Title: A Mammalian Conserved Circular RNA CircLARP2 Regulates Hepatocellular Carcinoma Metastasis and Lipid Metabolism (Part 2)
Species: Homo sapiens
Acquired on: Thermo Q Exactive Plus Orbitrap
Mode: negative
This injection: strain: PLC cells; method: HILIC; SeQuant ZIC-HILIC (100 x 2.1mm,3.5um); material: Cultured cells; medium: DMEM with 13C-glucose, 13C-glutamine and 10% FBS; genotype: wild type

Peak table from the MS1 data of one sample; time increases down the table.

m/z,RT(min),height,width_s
646.383,6.28,2.0e5,3
576.389,6.29,6.5e5,3
649.393,6.29,3.7e5,2
648.390,6.29,3.0e5,3
341.142,6.29,2.7e5,2
511.351,6.29,2.0e5,2
370.145,6.29,2.0e5,2
840.312,6.29,1.8e5,3
722.295,6.29,1.7e5,2
639.360,6.29,7.4e5,3
704.337,6.29,5.9e5,3
772.325,6.29,3.1e5,3
775.335,6.29,1.6e5,3
626.320,6.29,1.5e5,3
650.397,6.29,3.9e5,3
398.234,6.29,2.9e5,2
654.308,6.29,2.7e5,3
388.307,6.30,1.7e5,2
433.332,6.31,3.4e5,2
481.332,6.32,2.2e5,2
455.211,6.32,2.3e5,3
480.346,6.33,9.4e5,3
458.221,6.33,2.5e5,3
313.221,6.33,2.2e5,2
376.903,6.33,1.6e5,3
668.841,6.33,2.8e5,4
736.829,6.33,1.8e5,4
656.885,6.33,4.8e5,4
221.155,6.33,3.9e5,2
646.858,6.33,2.1e5,3
397.275,6.33,1.9e5,2
792.860,6.33,1.7e5,3
534.861,6.33,1.6e5,4
588.898,6.34,1.0e6,4
578.870,6.34,2.8e5,4
601.402,6.34,2.8e5,2
724.873,6.34,2.4e5,3
667.382,6.34,1.7e5,2
405.193,6.34,1.5e5,8
597.388,6.34,7.6e5,3
119.907,6.35,1.6e5,26
594.378,6.35,6.4e5,3
396.218,6.35,5.4e5,2
596.385,6.35,5.2e5,2
886.553,6.35,1.9e5,10
665.376,6.35,1.6e5,2
465.223,6.36,2.8e5,2
533.211,6.36,1.5e5,2
397.236,6.36,6.4e5,2
752.260,6.37,2.9e5,3
559.334,6.37,2.6e5,3
687.282,6.37,2.2e5,3
621.302,6.37,2.1e5,3
633.342,6.37,1.7e5,2
556.324,6.37,1.6e5,3
629.328,6.37,1.6e5,3
499.373,6.37,1.1e6,3
488.336,6.37,8.5e5,3
580.235,6.37,6.1e5,3
684.272,6.37,6.0e5,3
489.340,6.37,5.3e5,3
553.314,6.37,4.5e5,3
562.344,6.37,4.4e5,3
560.337,6.37,4.2e5,3
619.294,6.37,4.1e5,3
565.354,6.37,3.7e5,3
561.341,6.37,3.4e5,3
564.351,6.37,3.2e5,3
558.330,6.37,2.7e5,3
583.244,6.37,2.1e5,3
283.264,6.37,2.1e5,3
567.361,6.37,1.9e5,3
631.335,6.37,1.7e5,3
630.331,6.37,1.6e5,4
551.307,6.38,8.8e5,3
563.347,6.38,3.9e5,3
538.268,6.38,2.3e5,3
628.325,6.38,2.0e5,3
634.243,6.38,1.9e5,3
367.158,6.38,1.8e5,3
820.248,6.38,1.7e5,3
585.251,6.38,1.6e5,2
279.233,6.39,1.8e5,3
305.249,6.41,9.5e5,3
311.299,6.41,3.9e5,2
355.264,6.41,3.1e5,2
357.271,6.41,2.1e5,2
242.176,6.41,1.8e5,2
299.259,6.42,6.1e5,2
313.306,6.42,3.8e5,2
315.313,6.42,2.9e5,2
301.266,6.42,2.8e5,2
309.293,6.42,2.7e5,2
509.335,6.43,3.8e5,2
887.559,6.43,2.2e5,3
543.162,6.43,2.1e5,16
890.568,6.43,1.9e5,3
407.187,6.43,7.8e5,18
511.342,6.43,4.6e5,2
341.195,6.43,1.9e5,18
